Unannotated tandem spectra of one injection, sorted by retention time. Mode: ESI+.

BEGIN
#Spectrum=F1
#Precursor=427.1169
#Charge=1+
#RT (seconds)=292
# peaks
	117.0358 : 5
	129.1000 : 5
	133.0644 : 17
	142.9381 : 15
	158.0495 : 8
	177.1988 : 6
	213.0544 : 100
	219.0540 : 20
	219.0798 : 8
	253.2677 : 5
	262.8518 : 5
	277.2615 : 6
	303.3257 : 7
	324.3235 : 9
	338.0267 : 6
END

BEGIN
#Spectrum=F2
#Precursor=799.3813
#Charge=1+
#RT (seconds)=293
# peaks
	130.0032 : 4
	219.0475 : 18
	219.0726 : 9
	303.3434 : 6
	332.0208 : 5
	385.1767 : 12
	426.8203 : 4
	437.1260 : 7
	437.1922 : 100
	522.4047 : 4
	584.7818 : 5
END

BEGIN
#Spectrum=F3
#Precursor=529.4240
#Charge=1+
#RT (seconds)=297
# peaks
	57.0705 : 8
	58.0395 : 5
	74.0969 : 100
	219.0537 : 19
	219.0793 : 12
	303.3235 : 9
	419.4881 : 6
END

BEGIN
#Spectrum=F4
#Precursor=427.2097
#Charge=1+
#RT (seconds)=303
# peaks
	133.0643 : 4
	142.9385 : 31
	219.0481 : 5
	219.0736 : 10
	303.3175 : 4
	324.3265 : 3
	347.2540 : 4
	427.2095 : 100
END

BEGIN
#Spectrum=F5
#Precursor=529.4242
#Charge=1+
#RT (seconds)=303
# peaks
	57.0705 : 8
	74.0970 : 100
	193.7659 : 2
	219.0472 : 14
	303.3346 : 5
	393.4662 : 3
END

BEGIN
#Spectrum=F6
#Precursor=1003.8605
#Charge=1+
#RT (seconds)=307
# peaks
	91.0546 : 29
	219.0639 : 1
	240.2681 : 19
	332.3304 : 100
	333.3333 : 1
END

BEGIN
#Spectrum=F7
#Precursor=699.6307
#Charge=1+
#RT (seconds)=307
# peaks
	58.0658 : 12
	83.0796 : 1
	91.0546 : 32
	219.0177 : 1
	240.2682 : 19
	332.3306 : 100
END

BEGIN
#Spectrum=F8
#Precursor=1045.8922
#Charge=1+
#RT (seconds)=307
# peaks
	91.0546 : 30
	219.0454 : 1
	219.0712 : 1
	240.2681 : 19
	332.3304 : 100
END

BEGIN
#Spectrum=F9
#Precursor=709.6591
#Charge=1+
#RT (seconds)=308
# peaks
	58.0658 : 16
	83.0797 : 1
	91.0546 : 38
	240.2682 : 22
	332.3304 : 100
	332.3659 : 2
END

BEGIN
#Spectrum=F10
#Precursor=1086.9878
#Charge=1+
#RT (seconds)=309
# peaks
	91.0546 : 22
	219.0274 : 16
	240.2685 : 12
	332.2855 : 4
	332.3306 : 100
	555.4919 : 3
	787.0411 : 3
END

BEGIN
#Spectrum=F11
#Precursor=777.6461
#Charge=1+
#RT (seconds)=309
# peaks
	58.0659 : 12
	91.0546 : 30
	219.0564 : 25
	230.0655 : 4
	240.2692 : 20
	303.2983 : 4
	303.3350 : 8
	332.3307 : 100
	507.6872 : 4
END

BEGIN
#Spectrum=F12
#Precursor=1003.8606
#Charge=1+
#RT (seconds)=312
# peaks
	83.0799 : 1
	91.0546 : 31
	240.2682 : 20
	332.3305 : 100
END

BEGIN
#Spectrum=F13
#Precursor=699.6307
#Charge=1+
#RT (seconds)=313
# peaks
	58.0658 : 12
	91.0546 : 29
	218.1967 : 2
	240.2682 : 19
	332.3305 : 100
END

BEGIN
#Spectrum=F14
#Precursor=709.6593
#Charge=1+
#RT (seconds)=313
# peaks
	58.0657 : 14
	83.0798 : 1
	91.0546 : 35
	240.2681 : 20
	332.3304 : 100
END

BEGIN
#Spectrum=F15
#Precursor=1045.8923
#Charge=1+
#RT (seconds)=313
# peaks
	91.0546 : 30
	219.0529 : 2
	240.2682 : 22
	332.3306 : 100
END

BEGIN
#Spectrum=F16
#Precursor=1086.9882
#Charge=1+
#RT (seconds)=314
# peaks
	91.0546 : 17
	146.8398 : 4
	219.0413 : 17
	240.2683 : 10
	275.3001 : 4
	303.3177 : 7
	332.3304 : 100
	332.3734 : 8
	549.9890 : 4
	678.8690 : 5
	819.4244 : 4
END

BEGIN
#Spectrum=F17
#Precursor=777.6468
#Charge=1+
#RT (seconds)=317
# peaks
	58.0658 : 13
	91.0544 : 30
	219.0497 : 29
	240.2683 : 20
	263.8592 : 5
	303.3284 : 8
	332.3311 : 100
END

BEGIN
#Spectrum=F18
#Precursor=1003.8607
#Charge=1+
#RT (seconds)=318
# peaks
	83.0798 : 1
	91.0546 : 30
	240.2682 : 19
	332.3305 : 100
END

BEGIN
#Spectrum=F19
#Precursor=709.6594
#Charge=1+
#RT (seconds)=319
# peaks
	58.0658 : 16
	83.0798 : 1
	91.0546 : 37
	240.2682 : 22
	332.3305 : 100
END

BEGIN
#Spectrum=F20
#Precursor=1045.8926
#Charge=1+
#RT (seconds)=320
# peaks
	83.0798 : 1
	91.0546 : 28
	240.2682 : 19
	332.3305 : 100
END

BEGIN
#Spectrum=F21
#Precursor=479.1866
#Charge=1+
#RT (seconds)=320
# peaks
	89.0598 : 6
	116.9838 : 5
	130.9996 : 5
	172.9164 : 5
	194.0220 : 6
	210.0535 : 11
	218.0580 : 7
	219.1188 : 16
	219.1449 : 12
	232.0750 : 14
	266.0808 : 100
	286.9868 : 6
	311.0247 : 9
	325.2715 : 9
	326.2733 : 29
	451.1656 : 11
END

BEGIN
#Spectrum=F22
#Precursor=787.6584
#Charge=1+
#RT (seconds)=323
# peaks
	58.0657 : 9
	73.8819 : 3
	77.0087 : 3
	91.0545 : 29
	99.9785 : 3
	219.0935 : 16
	240.2678 : 17
	247.2960 : 3
	299.8321 : 4
	303.3287 : 5
	325.2701 : 49
	332.3307 : 100
	332.3664 : 2
	662.4824 : 5
END

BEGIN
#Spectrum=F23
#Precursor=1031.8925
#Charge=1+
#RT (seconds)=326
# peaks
	73.9086 : 3
	91.0545 : 54
	142.9201 : 3
	181.0318 : 3
	240.2687 : 15
	268.2998 : 17
	303.3324 : 7
	332.3308 : 92
	360.3617 : 100
	360.3998 : 2
	748.7164 : 3
	927.4135 : 4
END

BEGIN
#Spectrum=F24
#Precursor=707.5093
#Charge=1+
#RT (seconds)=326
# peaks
	57.9797 : 5
	114.9745 : 5
	138.0441 : 5
	204.8806 : 5
	219.0383 : 15
	219.0641 : 14
	254.2817 : 5
	291.7703 : 5
	303.3196 : 9
	325.2705 : 100
	347.0566 : 5
	495.1631 : 5
END

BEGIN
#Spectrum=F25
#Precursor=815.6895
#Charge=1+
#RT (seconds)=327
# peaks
	58.0657 : 12
	81.0702 : 1
	91.0546 : 32
	93.0926 : 1
	95.1251 : 1
	268.2993 : 18
	303.3274 : 5
	360.3618 : 100
	360.4022 : 1
	360.4160 : 1
	692.2179 : 1
	715.6993 : 1
END

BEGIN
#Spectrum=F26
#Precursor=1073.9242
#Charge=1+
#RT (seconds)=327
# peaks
	91.0546 : 48
	219.0429 : 6
	219.0702 : 6
	240.2677 : 12
	251.1340 : 2
	268.2989 : 20
	303.3393 : 2
	332.3306 : 67
	360.3618 : 100
	360.4145 : 3
	426.0536 : 2
	593.0628 : 2
END

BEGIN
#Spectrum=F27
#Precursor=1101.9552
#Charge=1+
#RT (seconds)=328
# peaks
	90.0872 : 1
	91.0546 : 29
	268.2993 : 20
	360.3616 : 100
END

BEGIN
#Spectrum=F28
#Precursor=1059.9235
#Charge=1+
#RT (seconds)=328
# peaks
	90.0872 : 1
	91.0546 : 29
	268.2992 : 19
	360.3616 : 100
	361.3649 : 1
END

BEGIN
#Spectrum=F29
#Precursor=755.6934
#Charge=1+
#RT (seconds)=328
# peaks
	58.0658 : 13
	90.0872 : 1
	91.0546 : 31
	219.0410 : 2
	268.2995 : 19
	303.3204 : 1
	360.3617 : 100
END

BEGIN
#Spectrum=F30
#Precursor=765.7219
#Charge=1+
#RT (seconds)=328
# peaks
	58.0659 : 17
	65.0490 : 3
	75.0526 : 3
	91.0546 : 36
	129.1662 : 3
	268.3002 : 18
	269.3013 : 5
	303.3361 : 7
	339.2705 : 4
	360.3098 : 4
	360.3618 : 100
	361.3653 : 19
	427.2100 : 4
END

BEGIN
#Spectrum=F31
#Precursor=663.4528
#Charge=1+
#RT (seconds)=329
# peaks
	55.0285 : 5
	57.0704 : 27
	64.0575 : 4
	265.7679 : 4
	303.3310 : 7
	327.0771 : 40
	383.1403 : 53
	439.2025 : 58
	495.2648 : 100
	551.3284 : 37
	607.3893 : 9
END

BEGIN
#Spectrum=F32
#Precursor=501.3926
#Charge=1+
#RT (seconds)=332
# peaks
	57.0703 : 5
	74.0969 : 100
	80.9257 : 2
	102.0557 : 2
	218.8691 : 13
	303.3217 : 3
	441.7132 : 2
END

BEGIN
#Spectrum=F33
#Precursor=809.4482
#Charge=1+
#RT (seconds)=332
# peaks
	99.0479 : 3
	113.0679 : 2
	130.8980 : 3
	142.9379 : 12
	219.0406 : 5
	219.0671 : 11
	303.3263 : 4
	343.7363 : 3
	346.2447 : 3
	396.8193 : 3
	427.2089 : 100
	427.2740 : 4
	471.2341 : 3
	809.4385 : 4
END

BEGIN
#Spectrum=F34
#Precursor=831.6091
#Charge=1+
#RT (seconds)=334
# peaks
	79.9687 : 3
	91.0546 : 6
	126.0527 : 5
	142.9385 : 14
	240.2685 : 4
	324.3255 : 59
	332.3307 : 22
	346.3074 : 5
	360.3607 : 5
	369.2980 : 4
	391.3631 : 5
	427.2090 : 100
	427.2749 : 5
	449.3704 : 15
	690.0739 : 3
	706.5150 : 7
END

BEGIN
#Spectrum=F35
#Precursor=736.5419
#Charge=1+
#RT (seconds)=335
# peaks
	57.0705 : 14
	65.0124 : 5
	71.0860 : 5
	74.0969 : 100
	98.9842 : 14
	173.0208 : 6
	217.0487 : 5
	219.0267 : 25
	261.0363 : 6
	303.3253 : 5
	383.1361 : 6
	439.2029 : 9
	453.2140 : 4
	495.2633 : 7
	551.3282 : 7
END

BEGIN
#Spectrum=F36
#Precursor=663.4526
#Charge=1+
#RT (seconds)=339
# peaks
	55.0281 : 4
	57.0705 : 23
	74.0973 : 1
	147.1172 : 3
	251.0461 : 4
	303.3137 : 2
	303.3476 : 2
	307.1118 : 2
	327.0777 : 41
	383.0843 : 2
	383.1402 : 50
	383.1834 : 1
	385.1835 : 1
	439.2029 : 70
	495.2653 : 100
	495.3333 : 2
	495.3495 : 3
	551.3281 : 37
	607.3896 : 8
	645.5253 : 2
	663.4588 : 14
END

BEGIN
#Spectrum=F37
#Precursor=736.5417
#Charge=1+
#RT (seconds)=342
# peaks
	57.0705 : 14
	74.0969 : 100
	219.0509 : 5
	219.0777 : 3
	303.3251 : 2
	327.0759 : 2
	383.1396 : 4
	415.2493 : 1
	439.2035 : 7
	450.4397 : 1
	495.2635 : 11
	551.3268 : 6
	607.3897 : 3
END

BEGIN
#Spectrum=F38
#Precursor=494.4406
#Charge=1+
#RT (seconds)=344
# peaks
	57.0705 : 9
	74.0969 : 100
	369.2971 : 10
	414.3265 : 17
END

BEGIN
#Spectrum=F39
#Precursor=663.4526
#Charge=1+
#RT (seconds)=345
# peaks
	55.0277 : 3
	55.0311 : 2
	57.0705 : 23
	147.1159 : 2
	165.8594 : 1
	219.0641 : 3
	251.0456 : 3
	303.3198 : 1
	307.1089 : 2
	327.0773 : 36
	383.1398 : 45
	439.2024 : 63
	495.2649 : 100
	551.3278 : 39
	607.3900 : 8
END

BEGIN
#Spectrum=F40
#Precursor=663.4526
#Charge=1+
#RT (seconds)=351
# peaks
	55.0278 : 3
	55.0313 : 1
	57.0705 : 24
	147.1168 : 2
	251.0466 : 3
	307.1089 : 2
	327.0775 : 44
	383.1402 : 53
	439.2027 : 69
	495.2652 : 100
	551.3277 : 37
	607.3901 : 8
	663.4542 : 1
END

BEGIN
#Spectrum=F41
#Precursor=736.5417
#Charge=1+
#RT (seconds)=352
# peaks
	57.0705 : 14
	74.0969 : 100
	327.0777 : 2
	383.1398 : 4
	439.2034 : 6
	495.2650 : 11
	551.3282 : 6
	607.3895 : 4
	616.4425 : 1
END

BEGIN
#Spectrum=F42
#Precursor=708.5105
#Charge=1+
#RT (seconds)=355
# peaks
	55.0280 : 4
	55.0313 : 2
	57.0705 : 16
	71.0861 : 1
	89.0600 : 2
	147.1163 : 1
	177.9194 : 1
	219.0667 : 5
	251.0468 : 2
	303.3169 : 1
	307.1097 : 2
	327.0344 : 2
	327.0774 : 24
	383.0832 : 2
	383.1400 : 43
	439.2026 : 57
	495.2651 : 100
	495.3282 : 1
	495.3524 : 2
	551.3278 : 57
	607.3906 : 37
	663.4561 : 9
END

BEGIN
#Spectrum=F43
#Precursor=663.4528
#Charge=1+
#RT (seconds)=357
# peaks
	55.0281 : 4
	57.0705 : 24
	147.1166 : 2
	251.0462 : 3
	307.1089 : 2
	327.0775 : 39
	383.1400 : 49
	439.2025 : 64
	495.2650 : 100
	495.3260 : 2
	551.3277 : 38
	607.3906 : 8
	663.4443 : 2
END

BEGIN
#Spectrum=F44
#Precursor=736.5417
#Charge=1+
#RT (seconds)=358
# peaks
	57.0705 : 14
	74.0969 : 100
	327.0775 : 2
	383.1402 : 5
	439.2030 : 7
	495.2652 : 10
	551.3281 : 5
	607.3903 : 3
END

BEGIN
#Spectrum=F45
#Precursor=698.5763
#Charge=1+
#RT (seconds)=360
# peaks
	57.0705 : 12
	71.0858 : 3
	74.0969 : 100
	85.1008 : 1
	89.0602 : 2
	119.0851 : 3
	120.0887 : 1
	133.0860 : 1
	219.0551 : 6
	219.0745 : 2
	240.9815 : 1
	303.3259 : 2
	545.3117 : 2
	545.4012 : 23
END

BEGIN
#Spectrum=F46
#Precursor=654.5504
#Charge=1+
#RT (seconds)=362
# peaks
	57.0705 : 13
	71.0859 : 1
	74.0969 : 100
	89.0600 : 1
	219.0700 : 5
	219.0897 : 2
	303.2342 : 1
	303.3207 : 2
	501.3748 : 14
END

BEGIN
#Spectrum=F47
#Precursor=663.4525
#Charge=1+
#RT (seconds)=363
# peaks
	55.0281 : 4
	57.0705 : 24
	147.1167 : 2
	251.0465 : 3
	307.1096 : 2
	327.0774 : 38
	383.1400 : 51
	439.2025 : 66
	495.2649 : 100
	551.3276 : 32
	607.3900 : 8
END

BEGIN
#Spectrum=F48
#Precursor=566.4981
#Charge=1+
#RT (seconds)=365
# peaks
	57.0705 : 10
	74.0970 : 100
	413.3235 : 15
END

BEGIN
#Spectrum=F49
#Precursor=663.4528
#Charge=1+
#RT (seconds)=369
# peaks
	55.0281 : 4
	57.0705 : 27
	74.0969 : 2
	147.1166 : 2
	251.0466 : 4
	307.1088 : 2
	327.0775 : 44
	383.1401 : 57
	439.2027 : 73
	495.2651 : 100
	551.3276 : 34
	607.3904 : 7
END

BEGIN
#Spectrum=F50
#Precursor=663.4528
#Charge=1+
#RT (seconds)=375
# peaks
	55.0280 : 4
	55.0312 : 1
	57.0705 : 26
	74.0969 : 7
	147.1163 : 2
	219.0745 : 3
	251.0455 : 3
	307.1092 : 2
	327.0775 : 42
	383.1399 : 50
	439.2026 : 63
	495.2650 : 100
	551.3275 : 40
	607.3902 : 8
END

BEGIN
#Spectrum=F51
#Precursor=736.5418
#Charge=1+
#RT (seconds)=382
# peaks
	57.0705 : 15
	71.0862 : 2
	74.0969 : 100
	87.0444 : 1
	89.0601 : 4
	133.0860 : 2
	218.2286 : 5
	327.0784 : 2
	383.1398 : 5
	439.2025 : 6
	495.2651 : 9
	551.3264 : 7
	607.3879 : 4
	616.4477 : 3
END

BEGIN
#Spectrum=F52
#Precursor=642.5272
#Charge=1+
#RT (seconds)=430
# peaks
	57.0706 : 10
	64.8958 : 2
	74.0057 : 2
	74.0969 : 100
	116.0289 : 2
	219.0416 : 10
	303.3275 : 4
	584.4941 : 5
	592.8243 : 2
	600.5419 : 2
END

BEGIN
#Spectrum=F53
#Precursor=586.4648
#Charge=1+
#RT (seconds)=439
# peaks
	57.0706 : 12
	57.9098 : 2
	62.0858 : 2
	74.0970 : 100
	135.0672 : 2
	184.0783 : 2
	188.0524 : 2
	218.1573 : 5
	218.1835 : 10
	303.3075 : 3
	418.2549 : 2
	474.3089 : 3
END

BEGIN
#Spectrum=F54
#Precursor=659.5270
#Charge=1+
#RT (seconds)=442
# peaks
	57.0705 : 13
	58.9293 : 1
	74.0969 : 55
	226.0976 : 2
	250.0613 : 4
	282.1618 : 3
	303.3369 : 2
	306.1244 : 14
	324.2109 : 1
	362.1375 : 2
	362.1873 : 30
	418.2497 : 52
	474.3124 : 100
	474.3734 : 1
	530.3750 : 47
	586.4379 : 21
	659.5228 : 1
END

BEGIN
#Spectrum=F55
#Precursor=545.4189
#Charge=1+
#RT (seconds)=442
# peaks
	57.0705 : 6
	74.0969 : 100
	89.1137 : 2
	119.0977 : 2
	203.9660 : 2
	219.0458 : 11
	224.1198 : 2
	228.0512 : 2
	261.7160 : 2
	291.3639 : 2
	303.3395 : 3
	310.7934 : 2
	326.8806 : 2
	348.0796 : 2
	472.8141 : 2
END

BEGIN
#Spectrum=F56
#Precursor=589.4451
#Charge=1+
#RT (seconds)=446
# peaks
	57.0706 : 5
	74.0969 : 100
	77.0678 : 2
	114.1221 : 2
	218.1793 : 20
	303.3157 : 3
	303.3448 : 2
	319.6759 : 2
	457.9772 : 2
END

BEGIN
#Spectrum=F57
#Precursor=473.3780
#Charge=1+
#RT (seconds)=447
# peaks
	57.0705 : 6
	74.0969 : 100
	131.9655 : 1
	182.9994 : 1
	303.3237 : 2
END

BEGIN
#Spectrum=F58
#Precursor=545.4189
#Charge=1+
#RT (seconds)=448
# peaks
	57.0705 : 7
	74.0970 : 100
	147.0828 : 3
	167.8695 : 3
	219.0489 : 13
	303.3312 : 4
	449.1587 : 2
END

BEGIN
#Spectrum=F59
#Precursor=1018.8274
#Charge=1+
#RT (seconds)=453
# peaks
	74.0970 : 100
	265.8608 : 4
	303.3228 : 7
	513.3843 : 4
	666.5946 : 4
	1004.6586 : 4
END

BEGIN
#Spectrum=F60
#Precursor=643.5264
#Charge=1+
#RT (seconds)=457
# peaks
	74.0966 : 12
	165.9821 : 4
	254.8746 : 5
	303.3289 : 9
	623.8039 : 4
	643.5277 : 100
END

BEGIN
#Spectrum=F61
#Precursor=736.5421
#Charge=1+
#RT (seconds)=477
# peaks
	57.0705 : 14
	74.0970 : 100
	219.0365 : 2
	327.0771 : 2
	383.1400 : 4
	439.2026 : 6
	495.2656 : 11
	551.3278 : 7
	607.3906 : 4
END

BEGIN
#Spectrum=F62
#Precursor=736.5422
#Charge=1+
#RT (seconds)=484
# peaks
	57.0705 : 13
	74.0970 : 100
	327.0783 : 2
	383.1406 : 4
	439.2022 : 6
	495.2653 : 11
	551.3277 : 6
	607.3901 : 4
	663.4530 : 1
END

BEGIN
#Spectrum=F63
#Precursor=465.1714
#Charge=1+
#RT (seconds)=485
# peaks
	116.9721 : 53
	131.0003 : 41
	191.0363 : 43
	194.0229 : 27
	204.0453 : 35
	205.0516 : 45
	207.0311 : 35
	217.0521 : 33
	218.0596 : 75
	219.0683 : 28
	232.0750 : 56
	246.0910 : 52
	260.1075 : 60
	274.1224 : 31
	297.0085 : 43
	311.0242 : 37
	325.0386 : 31
	385.2915 : 39
	419.1388 : 50
	437.1500 : 90
	442.1554 : 100
	460.1649 : 40
END

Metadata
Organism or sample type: Streptomyces sp.
Mass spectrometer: Q Exactive HF
Method: high mass range acquisition
Title: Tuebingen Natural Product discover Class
